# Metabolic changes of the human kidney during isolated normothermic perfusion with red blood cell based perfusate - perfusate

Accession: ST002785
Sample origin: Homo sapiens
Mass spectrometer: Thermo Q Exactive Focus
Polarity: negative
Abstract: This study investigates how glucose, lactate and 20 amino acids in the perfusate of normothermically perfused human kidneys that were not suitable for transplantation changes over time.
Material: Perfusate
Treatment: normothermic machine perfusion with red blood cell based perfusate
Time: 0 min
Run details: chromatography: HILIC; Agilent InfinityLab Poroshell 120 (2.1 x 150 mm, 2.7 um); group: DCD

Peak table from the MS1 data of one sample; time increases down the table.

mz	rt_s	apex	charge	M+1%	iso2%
228.009	1108	3.0e4	-	-	-
76.970	1109	7.0e4	-	-	-
125.900	1109	2.9e4	-	-	-
159.077	1109	3.0e4	-	-	-
229.001	1110	7.8e4	-	-	-
334.848	1110	2.4e5	1	17	-
167.987	1110	5.1e4	-	-	-
125.900	1110	3.1e4	-	-	-
174.893	1111	8.9e4	-	-	-
191.056	1111	3.0e4	-	-	-
168.980	1111	1.4e5	-	-	-
135.045	1111	4.3e4	-	-	-
78.958	1113	1.1e5	-	-	-
412.826	1113	5.3e4	-	-	-
76.970	1114	7.0e4	-	-	-
159.077	1115	3.1e4	-	-	-
342.947	1115	4.6e4	-	-	-
174.899	1115	4.0e4	-	-	-
239.059	1115	2.9e4	-	-	-
78.959	1116	6.6e4	-	-	-
125.900	1116	3.7e4	-	-	-
420.925	1116	3.1e4	-	-	-
245.015	1116	1.1e5	-	-	-
119.069	1116	5.5e4	-	-	-
385.007	1116	3.8e4	-	-	-
314.897	1116	3.8e4	-	-	-
298.895	1116	3.6e4	-	-	-
266.909	1116	3.4e4	-	-	-
368.944	1117	7.0e4	1	19	-
136.991	1117	7.1e4	-	-	-
428.911	1117	3.9e4	-	-	-
125.900	1118	2.9e4	-	-	-
76.970	1119	8.0e4	-	-	-
119.069	1119	5.0e4	-	-	-
167.983	1120	2.1e5	-	-	-
125.900	1121	3.6e4	-	-	-
174.895	1121	8.2e4	-	-	-
324.937	1121	6.1e4	-	-	-
96.977	1121	1.1e5	-	-	-
430.836	1122	7.5e4	-	-	-
148.973	1122	4.8e4	-	-	-
111.000	1123	5.7e4	-	-	-
175.018	1124	7.5e4	-	-	-
372.970	1124	6.2e4	-	-	-
119.070	1124	5.3e4	-	-	-
353.859	1124	5.8e4	-	-	-
293.997	1124	5.1e4	-	-	-
306.926	1124	3.1e4	-	-	-
749.125	1124	3.0e4	-	-	-
76.970	1125	9.0e4	-	-	-
349.098	1125	8.2e4	-	-	-
313.900	1125	4.4e4	-	-	-
156.005	1127	1.9e5	-	-	-
196.895	1127	9.7e4	-	-	-
372.867	1127	4.5e4	-	-	-
76.970	1128	8.0e4	-	-	-
390.878	1128	6.7e4	1	21	-
294.993	1128	1.8e5	-	-	-
157.005	1128	1.0e5	-	-	-
332.084	1128	1.4e5	-	-	-
254.931	1129	6.9e4	-	-	-
202.035	1129	3.9e4	-	-	-
294.890	1130	1.4e5	1	13	-
235.923	1130	1.1e5	-	-	-
294.831	1130	5.7e4	-	-	-
408.888	1130	1.0e5	-	-	-
158.952	1130	3.5e4	-	-	-
236.920	1131	7.7e4	-	-	-
120.035	1131	1.7e5	-	-	-
348.104	1131	1.3e5	-	-	-
348.921	1131	3.5e4	-	-	-
331.910	1131	7.4e4	-	-	-
343.995	1132	1.2e5	-	-	-
288.082	1132	7.3e4	-	-	-
125.900	1132	4.1e4	-	-	-
356.907	1132	4.5e4	-	-	-
76.970	1133	8.9e4	-	-	-
254.938	1133	4.4e4	-	-	-
253.933	1133	1.0e5	-	-	-
114.936	1134	3.4e4	-	-	-
119.070	1134	5.1e4	-	-	-
125.900	1135	3.4e4	-	-	-
110.976	1135	3.2e4	-	-	-
388.893	1135	5.3e4	-	-	-
140.986	1136	9.8e4	-	-	-
173.072	1137	6.1e4	-	-	-
122.025	1137	3.5e4	-	-	-
125.900	1137	3.6e4	-	-	-
76.970	1138	9.1e4	-	-	-
96.960	1138	7.9e4	-	-	-
138.020	1138	7.5e4	-	-	-
174.899	1138	4.1e4	-	-	-
169.087	1138	2.9e4	-	-	-
78.959	1139	5.8e4	-	-	-
188.059	1141	3.0e4	-	-	-
119.000	1141	5.0e4	-	-	-
119.070	1143	5.2e4	-	-	-
175.019	1143	4.7e4	-	-	-
174.899	1143	4.4e4	-	-	-
112.955	1143	4.2e4	-	-	-
125.900	1145	4.6e4	-	-	-
270.062	1145	4.4e4	-	-	-
139.007	1145	3.8e4	-	-	-
288.949	1145	3.2e4	-	-	-
76.970	1145	9.8e4	-	-	-
350.861	1146	4.8e4	-	-	-
424.077	1146	4.3e4	-	-	-
76.970	1147	1.0e5	-	-	-
265.148	1148	7.4e4	-	-	-
125.900	1148	3.6e4	-	-	-
190.036	1148	3.5e4	-	-	-
96.977	1148	1.4e5	-	-	-
119.001	1150	4.7e4	-	-	-
217.854	1151	9.5e4	-	-	-
214.859	1151	4.4e4	-	-	-
125.900	1151	4.0e4	-	-	-
96.977	1152	1.2e5	-	-	-
78.959	1152	4.4e4	-	-	-
175.020	1152	3.0e4	-	-	-
78.958	1153	4.2e4	-	-	-
79.956	1153	3.0e4	-	-	-
76.970	1153	9.7e4	-	-	-
125.900	1153	4.1e4	-	-	-
78.959	1155	3.2e4	-	-	-
316.045	1156	7.6e4	-	-	-
270.889	1156	4.9e4	-	-	-
286.917	1156	3.7e4	-	-	-
197.903	1156	5.7e4	-	-	-
96.977	1158	1.3e5	-	-	-
158.952	1158	9.1e4	-	-	-
125.900	1158	3.9e4	-	-	-
125.900	1160	4.1e4	-	-	-
292.087	1160	6.4e4	-	-	-
78.958	1161	3.4e4	-	-	-
236.929	1161	8.5e4	-	-	-
119.000	1161	4.8e4	-	-	-
96.977	1163	1.4e5	-	-	-
273.883	1163	1.9e5	-	-	-
76.970	1163	1.1e5	-	-	-
119.071	1163	4.1e4	-	-	-
290.078	1163	3.4e4	-	-	-
174.899	1164	4.8e4	-	-	-
290.107	1164	3.6e4	-	-	-
158.046	1166	6.6e4	-	-	-
96.977	1168	1.4e5	-	-	-
436.059	1168	1.0e5	-	-	-
285.919	1168	8.3e4	-	-	-
125.900	1168	3.9e4	-	-	-
272.063	1169	1.1e5	-	-	-
119.001	1169	4.2e4	-	-	-
132.030	1170	3.0e4	-	-	-
159.077	1170	3.0e4	-	-	-
96.977	1171	1.3e5	-	-	-
125.900	1173	4.0e4	-	-	-
79.956	1173	3.3e4	-	-	-
119.069	1173	4.5e4	-	-	-
96.977	1175	1.3e5	-	-	-
348.934	1176	4.1e4	-	-	-
176.895	1176	3.0e4	-	-	-
119.071	1177	3.5e4	-	-	-
140.986	1177	7.0e4	-	-	-
79.956	1178	3.1e4	-	-	-
96.977	1181	1.3e5	-	-	-
76.970	1182	1.2e5	-	-	-
186.077	1182	1.0e5	-	-	-
147.946	1182	5.0e4	-	-	-
119.000	1182	4.3e4	-	-	-
125.900	1183	4.5e4	-	-	-
123.902	1183	1.2e5	-	-	-
167.057	1185	1.7e5	-	-	-
119.070	1186	4.2e4	-	-	-
96.985	1186	4.1e4	-	-	-
76.970	1186	1.2e5	-	-	-
173.957	1186	1.1e5	-	-	-
232.979	1187	1.5e5	-	-	-
96.977	1187	1.4e5	-	-	-
615.175	1187	7.3e4	-	-	-
184.994	1188	1.1e5	-	-	-
125.900	1190	4.2e4	-	-	-
76.970	1191	1.2e5	-	-	-
249.987	1191	3.3e4	-	-	-
79.956	1192	3.1e4	-	-	-
168.050	1193	1.5e5	-	-	-
96.977	1193	1.4e5	-	-	-
187.072	1194	3.4e4	-	-	-
229.119	1194	7.3e4	-	-	-
76.970	1194	1.2e5	-	-	-
154.947	1197	1.2e5	-	-	-
292.115	1197	4.0e4	-	-	-
222.968	1197	3.4e4	-	-	-
556.156	1198	6.6e4	-	-	-
119.001	1199	4.0e4	-	-	-
79.956	1199	3.0e4	-	-	-
96.977	1199	1.5e5	-	-	-
76.970	1202	1.3e5	-	-	-
125.900	1202	4.6e4	-	-	-
125.900	1203	4.5e4	-	-	-
119.070	1203	4.1e4	-	-	-
96.977	1204	1.6e5	-	-	-
76.970	1205	1.2e5	-	-	-
